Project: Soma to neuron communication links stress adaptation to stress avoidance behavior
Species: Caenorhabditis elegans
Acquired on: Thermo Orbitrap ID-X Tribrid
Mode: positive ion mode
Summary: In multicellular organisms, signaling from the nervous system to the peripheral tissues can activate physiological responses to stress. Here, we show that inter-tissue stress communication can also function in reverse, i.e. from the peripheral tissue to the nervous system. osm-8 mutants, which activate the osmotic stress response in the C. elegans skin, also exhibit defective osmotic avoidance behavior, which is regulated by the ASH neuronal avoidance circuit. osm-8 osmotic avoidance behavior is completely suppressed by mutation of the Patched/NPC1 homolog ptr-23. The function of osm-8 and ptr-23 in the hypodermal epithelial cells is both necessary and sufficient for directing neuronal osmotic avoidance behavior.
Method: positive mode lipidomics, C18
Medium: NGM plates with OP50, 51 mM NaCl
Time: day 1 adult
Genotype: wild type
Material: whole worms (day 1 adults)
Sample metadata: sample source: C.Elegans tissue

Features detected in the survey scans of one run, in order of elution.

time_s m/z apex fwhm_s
827 692.522 5.8e5 9
827 620.525 1.9e5 9
827 837.647 1.6e5 8
830 1468.074 5.1e5 8
830 1474.084 1.6e5 9
832 845.656 5.8e5 21
832 1494.089 4.0e5 8
833 740.520 3.0e5 17
835 1488.100 1.4e6 9
835 1436.069 3.4e5 12
835 806.638 2.9e5 9
836 1462.084 1.5e6 9
836 1492.132 8.5e5 9
836 766.536 5.6e5 14
836 763.595 1.6e5 11
838 836.616 1.8e5 11
839 745.622 1.8e6 11
839 796.582 1.5e6 11
839 794.605 5.3e5 9
839 729.425 4.2e5 20
842 483.477 5.5e5 8
842 405.445 1.7e5 8
844 786.552 3.3e5 8
845 873.705 1.8e5 8
847 820.584 2.2e5 6
850 1449.047 1.7e6 8
850 810.600 1.1e6 8
850 740.560 8.9e5 6
850 1437.046 6.0e5 12
850 758.569 4.2e5 9
850 608.525 3.6e5 6
850 714.543 3.5e5 6
850 793.565 3.4e5 14
850 784.623 1.6e5 8
851 1348.885 1.8e6 9
851 680.509 1.5e6 9
851 663.483 1.4e6 8
851 1347.883 1.4e6 11
851 758.606 1.2e6 9
851 607.391 8.7e5 11
851 706.536 7.3e5 9
851 770.606 6.3e5 9
851 663.501 5.1e5 8
851 1386.967 4.8e5 12
851 806.606 3.5e5 8
851 794.566 3.1e5 11
851 694.495 3.0e5 9
851 1408.003 3.0e5 8
851 786.535 2.4e5 14
851 1070.757 2.3e5 12
851 724.515 2.2e5 12
851 701.409 1.7e5 12
853 720.511 1.5e6 9
853 1325.900 1.2e6 8
853 1430.994 8.0e5 6
853 772.584 6.6e5 17
853 778.591 3.4e5 9
853 730.538 3.1e5 11
853 1475.061 2.8e5 9
853 806.568 2.5e5 8
853 749.538 1.5e5 11
854 794.586 1.4e6 12
854 1438.083 1.2e6 6
854 722.527 1.2e6 11
854 1463.062 1.2e6 9
854 684.556 1.1e6 8
854 663.424 1.1e6 9
854 862.631 8.1e5 9
854 774.541 3.7e5 11
854 496.421 3.1e5 11
854 1470.090 2.5e5 11
856 748.585 1.1e6 9
856 656.582 4.3e5 6
856 1380.984 3.6e5 9
856 808.621 2.9e5 9
857 797.614 5.7e5 9
857 295.190 1.9e5 27
857 721.547 1.5e5 6
859 1321.044 1.3e6 8
859 497.529 8.6e5 8
859 1304.018 7.2e5 6
859 1349.076 5.9e5 6
859 1325.999 5.8e5 5
859 644.619 5.2e5 9
859 461.508 5.1e5 9
859 627.592 2.8e5 8
861 760.585 7.8e5 11
861 796.585 4.9e5 21
861 1463.161 3.9e5 9
861 771.637 3.3e5 8
861 1437.144 3.1e5 6
861 1359.102 2.4e5 6
861 740.520 1.8e5 8
862 433.477 1.5e6 8
862 1441.181 1.1e6 8
862 1304.118 1.1e6 6
862 742.692 1.0e6 8
862 1282.136 9.1e5 6
862 1415.164 8.9e5 8
862 632.525 7.8e5 9
862 1327.194 6.4e5 6
862 714.660 5.6e5 8
862 700.645 5.5e5 8
862 451.487 3.0e5 8
862 679.527 3.0e5 9
862 1453.180 2.1e5 8
862 698.629 2.1e5 6
862 1477.180 2.0e5 8
862 833.656 1.7e5 12
864 620.525 2.8e5 11
864 1479.193 2.0e5 6
864 255.159 1.8e5 59
865 1304.061 2.2e5 6
867 686.572 1.5e6 9
867 796.621 1.4e6 9
867 663.496 1.2e6 8
867 420.259 3.6e5 24
867 448.290 3.1e5 24
867 360.238 2.4e5 23
867 392.264 2.3e5 23
867 432.296 2.3e5 21
867 478.389 2.2e5 23
867 388.269 2.2e5 21
867 306.191 2.1e5 24
867 641.515 2.0e5 9
867 374.254 2.0e5 23
867 462.306 1.8e5 23
867 378.249 1.5e5 24
867 450.306 1.5e5 23
868 772.586 7.8e5 9
868 318.191 5.8e5 319
868 740.559 4.5e5 12
868 834.598 3.2e5 9
868 332.207 2.5e5 26
868 688.528 2.4e5 8
868 348.238 1.9e5 20
868 699.568 1.5e5 8
870 850.632 7.9e5 11
870 870.670 2.8e5 9
871 1488.100 7.4e5 8
871 766.536 6.1e5 9
871 756.554 3.9e5 8
871 436.254 2.6e5 88
871 1458.090 2.3e5 6
871 255.123 1.6e5 102
873 728.559 9.5e5 9
873 794.606 4.5e5 9
873 1450.085 3.7e5 6
873 290.160 3.4e5 27
873 849.602 2.3e5 6
873 352.233 1.8e5 18
873 422.275 1.8e5 20
873 408.223 1.7e5 23
873 789.611 1.5e5 14
874 1476.101 8.6e5 8
874 392.228 3.3e5 32
874 336.202 2.8e5 93
874 676.528 2.7e5 8
874 1438.085 2.4e5 6
874 764.556 2.2e5 8
874 283.154 1.9e5 97
874 478.301 1.7e5 23
874 360.202 1.6e5 26
874 285.170 1.5e5 64
874 448.254 1.5e5 26
876 436.342 1.0e6 18
876 833.637 6.3e5 8
876 364.233 3.6e5 26
876 790.639 2.3e5 8
876 829.640 2.2e5 9
876 300.181 1.7e5 26
876 778.615 1.6e5 9
877 1464.101 1.0e6 8
877 788.580 9.9e5 8
877 805.606 8.7e5 8
877 634.541 6.0e5 8
877 413.266 5.6e5 15
877 754.535 5.3e5 9
877 827.635 5.2e5 12
877 808.623 4.3e5 8
877 339.289 3.8e5 11
877 538.313 3.4e5 8
877 810.562 2.8e5 8
877 464.285 2.6e5 23
877 304.175 2.2e5 59
877 520.302 2.1e5 8
877 434.275 2.0e5 23
877 819.658 1.6e5 8
879 772.621 1.9e6 9
879 746.606 4.0e5 9
879 820.654 2.4e5 8
880 696.650 5.9e5 8
880 646.540 5.9e5 8
880 825.621 2.8e5 9
880 1484.106 2.6e5 6
882 530.478 5.9e5 9
882 860.675 5.9e5 12
882 774.541 2.4e5 8
882 1496.104 1.8e5 6
883 800.665 1.1e6 9
883 800.679 3.6e5 9
883 596.525 3.2e5 8
883 917.731 2.1e5 14
883 733.585 2.1e5 6
883 800.539 2.0e5 11
885 782.569 7.6e5 9
885 811.606 4.9e5 9
885 887.721 3.7e5 12
885 901.735 3.0e5 12
885 1211.410 2.1e5 8
886 832.654 4.0e5 14
886 838.572 2.3e5 14
886 823.100 1.5e5 8
888 684.556 2.9e5 17
888 552.535 1.5e5 8
889 742.575 7.2e5 9
889 690.543 4.1e5 8
889 514.483 4.1e5 8
889 838.631 3.9e5 9
889 798.602 2.0e5 6
889 584.561 1.9e5 6
891 686.629 1.2e6 6
891 511.508 1.0e6 6
891 497.456 8.3e5 8
891 542.514 7.2e5 6
891 663.554 6.5e5 6
891 699.624 4.9e5 6
891 684.613 2.2e5 6
893 762.567 1.6e6 8
893 770.605 1.0e6 9
893 1477.142 2.7e5 6
893 747.637 2.2e5 11
893 512.503 2.2e5 17
893 738.541 2.0e5 8
893 767.522 1.8e5 6
893 641.572 1.8e5 8
894 1455.160 8.4e5 8
894 706.538 5.3e5 8
894 466.461 1.5e5 6
896 1332.076 1.1e6 6
896 728.640 8.9e5 6
896 796.621 7.5e5 8
896 760.575 6.2e5 8
896 714.624 5.5e5 8
896 405.445 4.6e5 6
896 754.536 4.1e5 11
896 676.527 3.7e5 9
896 465.467 3.7e5 6
896 693.507 3.4e5 9
896 1388.101 3.2e5 6
896 274.165 1.9e5 320
896 1449.109 1.7e5 6
896 686.592 1.6e5 8
896 726.624 1.5e5 6
897 790.596 1.2e6 11
897 787.666 9.1e5 8
897 778.595 5.8e5 8
897 807.622 5.0e5 9
897 525.561 4.7e5 8
897 422.399 4.6e5 8
897 835.653 4.5e5 9
897 489.539 3.4e5 8
897 804.692 2.8e5 8
897 1465.102 2.5e5 6
897 418.244 2.5e5 33
897 657.603 2.1e5 6
897 877.700 1.9e5 6
897 1490.113 1.8e5 6
897 812.579 1.5e5 8
899 789.647 1.1e6 9
899 537.535 5.7e5 8
899 390.249 3.6e5 29
899 809.647 2.9e5 8
899 832.723 2.8e5 6
899 582.593 2.8e5 8
899 1460.105 2.5e5 6
899 330.228 1.6e5 29
899 492.280 1.6e5 32
900 634.541 8.7e5 8
900 850.632 4.6e5 8
900 406.244 4.6e5 29
900 364.233 4.2e5 29
900 448.290 3.2e5 26
900 790.623 3.2e5 23
900 462.306 2.2e5 30
900 402.249 2.1e5 29
900 750.540 2.0e5 9
902 740.559 8.4e5 20
902 777.648 1.8e5 8
902 378.249 1.7e5 29
903 792.551 2.3e5 8
903 817.691 1.9e5 8
903 614.572 1.7e5 6
905 646.541 1.6e6 9
905 781.619 6.5e5 9
905 848.613 6.1e5 8
905 884.685 5.8e5 8
905 844.654 5.8e5 8
905 808.583 4.9e5 8
905 872.684 4.7e5 8
905 672.614 4.3e5 8
905 674.571 2.2e5 9
905 837.616 2.0e5 23
905 651.496 1.8e5 9
906 721.507 3.7e5 20
906 810.636 3.7e5 11
906 596.525 2.1e5 9
908 708.512 5.1e5 26
908 367.336 2.5e5 8
908 422.275 1.7e5 27
908 778.574 1.5e5 8
909 436.342 1.3e6 27
909 838.632 8.5e5 9
909 408.259 3.6e5 26
909 404.264 3.5e5 30
909 350.217 3.4e5 29
909 392.264 2.5e5 27
909 348.238 2.3e5 27
909 352.233 2.2e5 29
909 798.636 1.8e5 18
909 434.275 1.8e5 30
909 478.301 1.8e5 26
909 300.181 1.7e5 30
909 290.196 1.6e5 29
911 702.661 6.3e5 6
911 413.266 4.2e5 29
911 774.541 4.1e5 8
911 622.541 3.3e5 9
911 478.389 3.2e5 29
911 750.559 3.0e5 29
911 334.222 2.9e5 29
911 464.285 2.5e5 29
911 432.296 2.3e5 29
911 446.311 1.8e5 29
912 525.561 1.5e6 6
912 657.603 8.1e5 6
912 679.585 7.5e5 8
912 489.539 6.2e5 6
912 782.570 3.3e5 8
912 794.604 2.5e5 8
912 700.645 2.1e5 8
912 815.661 1.7e5 8
914 830.673 3.7e5 11
914 678.544 2.4e5 8
914 688.587 1.6e5 14
914 821.676 1.5e5 6
915 660.556 1.3e6 9
915 872.684 6.9e5 11
915 744.554 6.5e5 9
915 766.575 6.3e5 11
915 684.203 3.2e5 6
917 811.629 1.6e6 12
917 847.701 5.9e5 11
917 780.551 3.1e5 11
917 1489.140 2.1e5 6
918 789.685 8.3e5 8
918 789.599 6.3e5 6
918 1490.112 4.3e5 9
918 754.618 3.4e5 9
918 789.571 2.5e5 9
918 777.613 1.7e5 6
918 1462.120 1.7e5 14
920 702.543 6.7e5 8
920 796.621 5.3e5 9
920 1465.103 1.8e5 6
921 810.598 1.4e6 9
921 788.664 2.4e5 9
921 754.536 2.2e5 8
921 908.684 1.9e5 6
921 875.721 1.5e5 11
923 646.541 1.6e6 8
923 672.556 4.3e5 11
923 788.655 1.7e5 9
924 544.494 8.2e5 6
924 674.572 2.0e5 8
926 717.590 7.2e5 8
926 901.711 3.3e5 17
926 1433.114 2.7e5 6
926 322.186 1.7e5 91
928 750.540 1.0e6 9
928 738.566 7.0e5 8
928 770.569 5.9e5 9
928 815.663 4.9e5 9
928 1486.120 3.8e5 9
928 390.212 1.5e5 119
929 622.540 1.7e6 8
929 720.554 1.3e6 8
929 775.632 5.8e5 6
929 650.572 3.3e5 8
929 766.598 3.2e5 8
929 477.503 3.0e5 8
929 495.514 2.7e5 6
929 627.496 2.6e5 9
929 829.679 2.2e5 8
929 1449.108 1.6e5 6
931 362.217 6.9e5 35
931 1482.127 2.3e5 6
931 348.202 2.3e5 73
931 540.571 1.8e5 6
932 786.637 4.6e5 8
